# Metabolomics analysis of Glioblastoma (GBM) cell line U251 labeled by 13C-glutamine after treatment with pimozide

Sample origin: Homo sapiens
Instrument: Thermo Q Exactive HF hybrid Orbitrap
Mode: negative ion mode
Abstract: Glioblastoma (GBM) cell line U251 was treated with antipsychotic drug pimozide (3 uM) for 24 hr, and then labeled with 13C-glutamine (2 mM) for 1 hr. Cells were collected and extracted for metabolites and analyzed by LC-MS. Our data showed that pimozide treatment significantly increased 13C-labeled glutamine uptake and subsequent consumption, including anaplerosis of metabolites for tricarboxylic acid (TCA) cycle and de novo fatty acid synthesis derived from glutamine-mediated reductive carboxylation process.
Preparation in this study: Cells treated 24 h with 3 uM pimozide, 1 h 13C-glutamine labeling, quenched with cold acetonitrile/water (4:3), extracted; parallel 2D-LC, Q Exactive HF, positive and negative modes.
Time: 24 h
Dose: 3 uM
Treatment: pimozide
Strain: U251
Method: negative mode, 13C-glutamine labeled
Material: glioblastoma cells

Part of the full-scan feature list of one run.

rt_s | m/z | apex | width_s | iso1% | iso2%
62 | 88.040 | 8.9e5 | 1 | - | -
62 | 126.881 | 8.8e5 | 1 | - | -
62 | 128.878 | 5.9e5 | 1 | - | -
62 | 129.976 | 4.9e5 | 1 | - | -
62 | 140.918 | 4.1e5 | 1 | - | -
62 | 172.022 | 3.7e5 | 1 | - | -
62 | 127.001 | 3.5e5 | 1 | - | -
62 | 180.973 | 2.3e5 | 1 | - | -
62 | 232.897 | 2.3e5 | 1 | - | -
62 | 148.949 | 2.3e5 | 1 | - | -
62 | 163.991 | 2.2e5 | 2 | - | -
62 | 128.959 | 2.1e5 | 1 | - | -
62 | 145.999 | 2.1e5 | 1 | - | -
62 | 126.003 | 2.1e5 | 1 | - | -
62 | 277.948 | 1.9e5 | 2 | - | -
62 | 180.899 | 1.7e5 | 1 | - | -
62 | 290.855 | 1.4e6 | 1 | - | -
62 | 296.890 | 1.4e6 | 1 | - | -
62 | 161.994 | 8.3e5 | 2 | - | -
62 | 234.848 | 8.0e5 | 1 | - | -
62 | 164.957 | 7.9e5 | 1 | - | -
62 | 238.931 | 7.9e5 | 1 | - | -
62 | 298.887 | 7.1e5 | 1 | - | -
62 | 354.848 | 7.0e5 | 1 | - | -
62 | 116.972 | 6.8e5 | 1 | - | -
62 | 172.868 | 6.7e5 | 1 | - | -
62 | 138.921 | 5.6e5 | 1 | - | -
62 | 134.047 | 5.3e5 | 2 | - | -
62 | 120.928 | 5.0e5 | 1 | - | -
62 | 412.807 | 4.9e5 | 1 | - | -
62 | 235.056 | 4.9e5 | 1 | - | -
62 | 323.146 | 4.7e5 | 1 | - | -
62 | 212.021 | 4.1e5 | 2 | - | -
62 | 306.829 | 4.0e5 | 1 | - | -
62 | 578.651 | 4.0e5 | 1 | - | -
62 | 276.024 | 3.9e5 | 1 | - | -
62 | 244.876 | 3.3e5 | 1 | - | -
62 | 128.892 | 3.3e5 | 1 | - | -
62 | 530.628 | 3.2e5 | 1 | - | -
62 | 238.842 | 3.2e5 | 1 | - | -
62 | 516.649 | 3.1e5 | 1 | - | -
62 | 391.941 | 2.9e5 | 1 | - | -
62 | 582.645 | 2.8e5 | 1 | - | -
62 | 335.979 | 2.7e5 | 1 | - | -
62 | 244.897 | 2.7e5 | 1 | - | -
62 | 518.694 | 2.7e5 | 1 | - | -
62 | 476.711 | 2.5e5 | 1 | - | -
62 | 246.874 | 2.5e5 | 1 | - | -
62 | 379.742 | 2.5e5 | 1 | - | -
62 | 340.829 | 2.5e5 | 1 | - | -
62 | 372.818 | 2.5e5 | 1 | - | -
62 | 594.625 | 2.5e5 | 1 | - | -
62 | 532.717 | 2.4e5 | 1 | - | -
62 | 191.995 | 2.4e5 | 1 | - | -
62 | 312.864 | 2.3e5 | 1 | - | -
62 | 350.808 | 2.2e5 | 1 | - | -
62 | 296.820 | 2.2e5 | 1 | - | -
62 | 302.874 | 1.8e5 | 1 | - | -
62 | 344.820 | 1.8e6 | 1 | - | -
62 | 396.744 | 1.7e6 | 1 | - | -
62 | 296.801 | 1.6e6 | 1 | - | -
62 | 452.705 | 1.6e6 | 1 | - | -
62 | 170.944 | 1.3e6 | 1 | - | -
62 | 352.761 | 1.3e6 | 1 | - | -
62 | 404.775 | 1.3e6 | 1 | - | -
62 | 118.931 | 1.1e6 | 1 | - | -
62 | 348.814 | 1.1e6 | 1 | - | -
62 | 462.734 | 9.9e5 | 1 | - | -
62 | 304.833 | 9.7e5 | 1 | - | -
62 | 354.758 | 9.7e5 | 2 | - | -
62 | 302.835 | 9.7e5 | 1 | - | -
62 | 464.730 | 8.9e5 | 1 | - | -
62 | 350.764 | 8.6e5 | 1 | - | -
62 | 381.913 | 8.6e5 | 2 | - | -
62 | 236.845 | 8.4e5 | 1 | - | -
62 | 468.677 | 7.7e5 | 1 | - | -
62 | 356.845 | 7.3e5 | 1 | - | -
62 | 236.865 | 6.9e5 | 2 | - | -
62 | 330.141 | 6.2e5 | 1 | - | -
62 | 222.915 | 6.2e5 | 1 | - | -
62 | 292.827 | 6.1e5 | 1 | - | -
62 | 586.594 | 5.9e5 | 1 | - | -
62 | 522.689 | 5.9e5 | 1 | - | -
62 | 478.706 | 5.8e5 | 1 | - | -
62 | 460.736 | 5.6e5 | 1 | - | -
62 | 360.793 | 5.4e5 | 1 | - | -
62 | 528.636 | 5.4e5 | 1 | - | -
62 | 414.804 | 5.0e5 | 1 | - | -
62 | 580.648 | 4.9e5 | 1 | - | -
62 | 172.941 | 4.7e5 | 1 | - | -
62 | 298.797 | 4.5e5 | 1 | - | -
62 | 472.762 | 4.4e5 | 1 | - | -
62 | 399.883 | 4.3e5 | 1 | - | -
62 | 526.637 | 4.2e5 | 1 | - | -
62 | 422.746 | 4.1e5 | 1 | - | -
62 | 418.751 | 4.1e5 | 1 | - | -
62 | 333.983 | 4.0e5 | 1 | - | -
62 | 121.944 | 3.7e5 | 2 | - | -
62 | 480.704 | 3.6e5 | 1 | - | -
62 | 596.622 | 3.5e5 | 1 | - | -
62 | 364.787 | 3.4e5 | 1 | - | -
62 | 451.897 | 3.2e5 | 1 | - | -
62 | 536.666 | 3.2e5 | 1 | - | -
62 | 356.755 | 3.2e5 | 1 | - | -
62 | 393.938 | 3.2e5 | 1 | - | -
62 | 466.728 | 3.1e5 | 1 | - | -
62 | 240.928 | 2.9e5 | 1 | - | -
62 | 354.780 | 2.8e5 | 1 | - | -
62 | 574.610 | 1.9e5 | 1 | - | -
62 | 401.879 | 1.7e5 | 1 | - | -
62 | 297.883 | 1.7e5 | 1 | - | -
63 | 454.702 | 1.6e6 | 1 | - | -
63 | 383.908 | 1.4e6 | 3 | - | -
63 | 282.823 | 1.4e6 | 1 | - | -
63 | 186.038 | 1.4e6 | 1 | - | -
63 | 392.750 | 1.3e6 | 2 | - | -
63 | 234.868 | 1.3e6 | 2 | - | -
63 | 512.660 | 1.1e6 | 1 | - | -
63 | 510.662 | 9.8e5 | 1 | - | -
63 | 410.716 | 9.7e5 | 1 | - | -
63 | 340.782 | 9.5e5 | 1 | - | -
63 | 450.708 | 9.2e5 | 1 | - | -
63 | 402.778 | 8.9e5 | 1 | - | -
63 | 470.674 | 8.7e5 | 1 | - | -
63 | 170.871 | 8.5e5 | 1 | - | -
63 | 456.698 | 8.4e5 | 1 | - | -
63 | 570.619 | 8.3e5 | 1 | - | -
63 | 362.790 | 8.1e5 | 1 | - | -
63 | 406.772 | 8.1e5 | 1 | - | -
63 | 514.656 | 7.0e5 | 1 | - | -
63 | 572.615 | 6.9e5 | 1 | - | -
63 | 412.715 | 6.9e5 | 1 | - | -
63 | 568.623 | 6.4e5 | 1 | - | -
63 | 294.824 | 6.2e5 | 1 | - | -
63 | 398.741 | 6.1e5 | 1 | - | -
63 | 352.783 | 6.0e5 | 2 | - | -
63 | 420.748 | 5.6e5 | 1 | - | -
63 | 408.722 | 5.2e5 | 1 | - | -
63 | 520.692 | 5.1e5 | 1 | - | -
63 | 350.786 | 5.0e5 | 1 | - | -
63 | 594.535 | 5.0e5 | 1 | - | -
63 | 274.839 | 4.6e5 | 4 | - | -
63 | 508.667 | 4.6e5 | 1 | - | -
63 | 584.598 | 4.5e5 | 1 | - | -
63 | 588.590 | 4.4e5 | 1 | - | -
63 | 472.672 | 4.4e5 | 1 | - | -
63 | 414.714 | 4.1e5 | 1 | - | -
63 | 459.839 | 3.9e5 | 1 | - | -
63 | 517.797 | 3.9e5 | 2 | - | -
63 | 463.844 | 3.2e5 | 2 | - | -
63 | 538.662 | 3.2e5 | 1 | - | -
63 | 575.756 | 3.2e5 | 1 | - | -
63 | 590.538 | 3.0e5 | 1 | - | -
63 | 302.855 | 2.3e5 | 1 | - | -
63 | 118.969 | 2.1e5 | 1 | - | -
63 | 310.777 | 2.1e5 | 1 | - | -
63 | 524.638 | 2.0e5 | 1 | - | -
63 | 416.800 | 1.9e5 | 1 | - | -
63 | 291.118 | 5.1e5 | 1 | - | -
63 | 678.508 | 4.1e5 | 1 | - | -
63 | 486.667 | 3.4e5 | 1 | - | -
63 | 458.695 | 3.2e5 | 1 | - | -
63 | 408.770 | 2.0e5 | 1 | - | -
63 | 520.646 | 1.9e5 | 2 | - | -
63 | 259.091 | 4.2e5 | 1 | - | -
63 | 203.029 | 3.8e5 | 1 | - | -
63 | 617.741 | 3.4e5 | 1 | - | -
63 | 510.621 | 2.4e5 | 1 | - | -
63 | 298.114 | 5.6e5 | 1 | - | -
63 | 466.681 | 4.3e5 | 1 | - | -
63 | 794.423 | 4.2e5 | 1 | - | -
63 | 556.598 | 4.0e5 | 1 | - | -
63 | 796.422 | 3.3e5 | 1 | - | -
63 | 576.564 | 1.5e6 | 2 | - | -
63 | 168.858 | 1.3e6 | 2 | - | -
63 | 440.679 | 1.2e6 | 2 | - | -
63 | 293.924 | 7.5e5 | 1 | - | -
63 | 448.667 | 6.9e5 | 2 | - | -
63 | 390.709 | 6.5e5 | 2 | - | -
63 | 347.927 | 6.1e5 | 2 | - | -
63 | 457.841 | 5.9e5 | 2 | - | -
63 | 620.546 | 5.5e5 | 2 | - | -
63 | 409.841 | 5.3e5 | 1 | - | -
63 | 465.842 | 5.1e5 | 2 | - | -
63 | 298.751 | 4.9e5 | 2 | - | -
63 | 634.522 | 4.9e5 | 1 | - | -
63 | 812.394 | 4.8e5 | 1 | - | -
63 | 351.882 | 4.7e5 | 1 | - | -
63 | 638.516 | 4.5e5 | 1 | - | -
63 | 810.397 | 4.3e5 | 1 | - | -
63 | 410.744 | 4.0e5 | 1 | - | -
63 | 622.545 | 3.9e5 | 1 | - | -
63 | 523.800 | 3.9e5 | 1 | - | -
63 | 534.578 | 3.8e5 | 2 | - | -
63 | 407.883 | 3.8e5 | 2 | - | -
63 | 478.618 | 3.7e5 | 1 | - | -
63 | 407.843 | 3.6e5 | 1 | - | -
63 | 616.553 | 3.6e5 | 1 | - | -
63 | 566.581 | 3.5e5 | 2 | - | -
63 | 474.624 | 3.4e5 | 1 | - | -
63 | 406.684 | 3.3e5 | 1 | - | -
63 | 514.612 | 3.3e5 | 2 | - | -
63 | 349.885 | 3.1e5 | 1 | - | -
63 | 581.758 | 3.0e5 | 1 | - | -
63 | 572.570 | 2.9e5 | 2 | - | -
63 | 448.714 | 2.7e5 | 2 | - | -
63 | 532.582 | 2.7e5 | 1 | - | -
63 | 402.688 | 1.8e6 | 2 | - | -
63 | 562.588 | 1.7e6 | 2 | - | -
63 | 518.606 | 1.7e6 | 2 | - | -
63 | 400.692 | 1.7e6 | 2 | - | -
63 | 288.769 | 1.6e6 | 2 | - | -
63 | 458.650 | 1.6e6 | 2 | - | -
63 | 558.594 | 1.6e6 | 2 | - | -
63 | 382.720 | 1.6e6 | 2 | - | -
63 | 578.562 | 1.5e6 | 2 | - | -
63 | 224.819 | 1.5e6 | 2 | - | -
63 | 340.736 | 1.3e6 | 2 | - | -
63 | 520.603 | 1.3e6 | 2 | - | -
63 | 346.727 | 1.2e6 | 2 | - | -
63 | 564.584 | 1.1e6 | 2 | - | -
63 | 574.567 | 1.1e6 | 2 | - | -
63 | 516.608 | 1.1e6 | 2 | - | -
63 | 404.686 | 1.1e6 | 2 | - | -
63 | 462.644 | 1.1e6 | 2 | - | -
63 | 274.792 | 1.1e6 | 2 | - | -
63 | 506.625 | 1.0e6 | 1 | - | -
63 | 233.968 | 1.0e6 | 2 | - | -
63 | 228.813 | 9.7e5 | 2 | - | -
63 | 501.823 | 9.5e5 | 2 | - | -
63 | 580.558 | 9.4e5 | 2 | - | -
63 | 398.695 | 8.2e5 | 2 | - | -
63 | 618.550 | 7.9e5 | 1 | - | -
63 | 332.798 | 7.8e5 | 2 | - | -
63 | 291.926 | 7.6e5 | 1 | - | -
63 | 332.750 | 7.6e5 | 2 | - | -
63 | 300.749 | 6.7e5 | 2 | - | -
63 | 498.638 | 6.7e5 | 2 | - | -
63 | 235.965 | 6.4e5 | 1 | - | -
63 | 557.786 | 6.1e5 | 2 | - | -
63 | 456.654 | 5.8e5 | 2 | - | -
63 | 522.599 | 5.6e5 | 2 | - | -
63 | 515.800 | 5.5e5 | 2 | - | -
63 | 464.642 | 5.3e5 | 2 | - | -
63 | 170.855 | 5.2e5 | 2 | - | -
63 | 592.537 | 5.2e5 | 1 | - | -
63 | 302.745 | 5.1e5 | 2 | - | -
63 | 636.520 | 4.9e5 | 1 | - | -
63 | 476.621 | 4.6e5 | 1 | - | -
63 | 467.800 | 4.3e5 | 1 | - | -
63 | 358.707 | 4.2e5 | 1 | - | -
63 | 245.920 | 4.0e5 | 1 | - | -
63 | 405.886 | 4.0e5 | 1 | - | -
63 | 360.704 | 3.9e5 | 2 | - | -
63 | 508.623 | 3.7e5 | 1 | - | -
63 | 676.511 | 3.7e5 | 1 | - | -
63 | 561.780 | 3.4e5 | 2 | - | -
63 | 416.665 | 3.4e5 | 2 | - | -
63 | 582.555 | 3.4e5 | 1 | - | -
63 | 692.483 | 3.4e5 | 2 | - | -
63 | 513.803 | 3.3e5 | 1 | - | -
63 | 506.668 | 2.2e5 | 1 | - | -
63 | 632.525 | 2.0e5 | 1 | - | -
63 | 467.838 | 2.0e5 | 2 | - | -
63 | 119.947 | 1.1e6 | 3 | - | -
63 | 166.860 | 1.1e6 | 2 | - | -
63 | 156.878 | 7.6e5 | 2 | - | -
63 | 346.775 | 5.2e5 | 2 | - | -
63 | 445.859 | 4.6e5 | 1 | - | -
63 | 275.951 | 2.0e5 | 2 | - | -
63 | 174.828 | 2.0e5 | 1 | - | -
63 | 536.575 | 2.0e5 | 2 | - | -
64 | 328.804 | 1.2e6 | 4 | - | -
64 | 172.831 | 6.6e5 | 1 | - | -
64 | 330.801 | 1.7e6 | 4 | - | -
64 | 441.867 | 1.7e6 | 2 | - | -
64 | 272.842 | 1.5e6 | 4 | - | -
64 | 499.826 | 1.4e6 | 2 | - | -
64 | 443.864 | 1.3e6 | 2 | - | -
64 | 388.758 | 1.1e6 | 2 | - | -
64 | 439.871 | 9.2e5 | 2 | - | -
64 | 170.833 | 8.4e5 | 1 | - | -
64 | 390.756 | 8.0e5 | 2 | - | -
64 | 341.925 | 7.8e5 | 2 | - | -
64 | 497.830 | 7.4e5 | 2 | - | -
64 | 559.782 | 6.7e5 | 2 | - | -
64 | 386.761 | 6.5e5 | 2 | - | -
64 | 503.819 | 6.3e5 | 1 | - | -
64 | 339.928 | 5.9e5 | 3 | - | -
64 | 524.789 | 5.8e5 | 1 | 37 | -
64 | 243.923 | 5.4e5 | 1 | - | -
64 | 455.845 | 4.8e5 | 1 | - | -
64 | 407.989 | 4.7e5 | 1 | - | -
64 | 404.733 | 4.7e5 | 1 | - | -
64 | 324.998 | 4.3e5 | 1 | - | -
64 | 344.778 | 4.0e5 | 4 | - | -
64 | 384.953 | 3.9e5 | 2 | - | -
64 | 467.944 | 3.8e5 | 1 | - | -
64 | 382.956 | 3.5e5 | 1 | - | -
64 | 326.995 | 2.3e5 | 1 | - | -
64 | 211.971 | 1.8e5 | 2 | - | -
64 | 464.834 | 1.1e6 | 1 | - | -
64 | 408.873 | 8.1e5 | 2 | - | -
64 | 462.836 | 7.1e5 | 1 | - | -
64 | 281.969 | 6.8e5 | 1 | - | -
64 | 131.083 | 5.9e5 | 1 | - | -
64 | 420.852 | 5.8e5 | 1 | - | -
64 | 409.986 | 5.6e5 | 2 | - | -
64 | 399.861 | 5.4e5 | 1 | - | -
64 | 466.831 | 5.3e5 | 1 | - | -
64 | 522.792 | 5.2e5 | 1 | - | -
64 | 480.807 | 4.8e5 | 1 | - | -
64 | 168.836 | 4.7e5 | 1 | - | -
64 | 299.880 | 4.4e5 | 2 | - | -
64 | 130.889 | 4.3e5 | 2 | - | -
64 | 417.833 | 4.3e5 | 1 | - | -
64 | 357.839 | 2.2e5 | 2 | - | -
64 | 540.764 | 2.2e5 | 1 | - | -
64 | 520.795 | 2.1e5 | 1 | - | -
64 | 239.924 | 2.0e5 | 2 | - | -
64 | 241.921 | 1.9e5 | 1 | - | -
64 | 104.035 | 1.7e6 | 4 | - | -
64 | 406.876 | 1.7e6 | 2 | - | -
64 | 422.850 | 7.7e5 | 1 | - | -
64 | 183.963 | 6.9e5 | 2 | - | -
64 | 152.083 | 5.6e5 | 2 | - | -
64 | 538.766 | 4.3e5 | 1 | - | -
64 | 465.947 | 2.4e5 | 1 | - | -
64 | 404.879 | 1.4e6 | 2 | - | -
64 | 401.859 | 7.5e5 | 1 | - | -
64 | 385.955 | 5.7e5 | 2 | - | -
64 | 403.855 | 2.5e5 | 2 | - | -
64 | 224.011 | 5.0e5 | 2 | - | -
64 | 359.875 | 2.6e5 | 1 | - | -
64 | 219.046 | 1.0e6 | 4 | - | -
64 | 324.938 | 8.7e5 | 2 | - | -
64 | 246.046 | 5.1e5 | 2 | - | -
65 | 263.960 | 1.1e6 | 3 | - | -
65 | 341.903 | 9.8e5 | 2 | - | -
65 | 408.920 | 9.5e5 | 4 | - | -
65 | 343.900 | 9.3e5 | 2 | - | -
65 | 168.043 | 7.7e5 | 2 | - | -
65 | 364.891 | 7.7e5 | 1 | - | -
65 | 362.894 | 7.6e5 | 1 | - | -
65 | 324.130 | 6.8e5 | 1 | - | -
65 | 486.992 | 5.9e5 | 1 | - | -
65 | 298.059 | 5.5e5 | 1 | - | -
65 | 130.042 | 4.8e5 | 1 | - | -
65 | 424.847 | 4.5e5 | 1 | - | -
65 | 319.921 | 2.9e5 | 3 | - | -
65 | 320.041 | 2.5e5 | 2 | - | -
65 | 148.072 | 2.5e5 | 3 | - | -
65 | 367.072 | 2.3e5 | 1 | - | -
65 | 345.897 | 2.3e5 | 1 | - | -
65 | 348.917 | 1.8e6 | 4 | - | -
65 | 364.061 | 1.7e6 | 3 | - | -
65 | 369.078 | 1.6e6 | 3 | - | -
65 | 306.933 | 1.4e6 | 3 | - | -
65 | 241.960 | 1.4e6 | 3 | - | -
65 | 248.974 | 1.2e6 | 4 | - | -
65 | 297.106 | 1.1e6 | 3 | - | -
65 | 405.055 | 9.5e5 | 2 | - | -
65 | 427.036 | 8.6e5 | 1 | - | -
65 | 422.020 | 8.0e5 | 1 | - | -
65 | 214.049 | 7.9e5 | 2 | - | -
65 | 350.914 | 7.7e5 | 1 | - | -
65 | 303.001 | 7.5e5 | 2 | - | -
65 | 286.955 | 7.4e5 | 1 | - | -
65 | 400.037 | 7.3e5 | 1 | - | -
65 | 147.043 | 6.3e5 | 6 | - | -
65 | 352.959 | 5.7e5 | 2 | - | -
65 | 301.916 | 5.7e5 | 2 | - | -
65 | 521.982 | 5.2e5 | 1 | - | -
65 | 363.070 | 5.0e5 | 1 | - | -
65 | 208.008 | 4.0e5 | 3 | - | -
65 | 318.091 | 3.0e5 | 1 | - | -
65 | 297.883 | 3.0e5 | 2 | - | -
65 | 519.991 | 2.8e5 | 1 | - | -
65 | 287.939 | 2.6e5 | 4 | - | -
65 | 466.124 | 2.5e5 | 2 | - | -
65 | 468.876 | 2.4e5 | 2 | - | -
65 | 236.040 | 2.4e5 | 1 | - | -
65 | 388.936 | 2.3e5 | 3 | - | -
65 | 399.053 | 2.2e5 | 2 | - | -
65 | 159.845 | 2.1e5 | 3 | - | -
65 | 542.952 | 2.0e5 | 1 | - | -
65 | 181.966 | 1.6e6 | 4 | - | -
65 | 82.972 | 1.5e6 | 9 | - | -
65 | 230.000 | 7.8e5 | 4 | - | -
65 | 299.919 | 7.4e5 | 3 | - | -
65 | 337.063 | 7.4e5 | 1 | - | -
65 | 104.063 | 7.4e5 | 1 | - | -
65 | 484.994 | 6.4e5 | 1 | - | -
65 | 345.089 | 5.3e5 | 1 | - | -
65 | 321.918 | 4.8e5 | 2 | - | -
65 | 355.065 | 3.0e5 | 3 | - | -
65 | 211.971 | 2.4e5 | 1 | - | -
65 | 220.798 | 2.2e5 | 3 | - | -
65 | 467.056 | 2.2e5 | 1 | - | -
65 | 366.935 | 1.7e5 | 1 | - | -
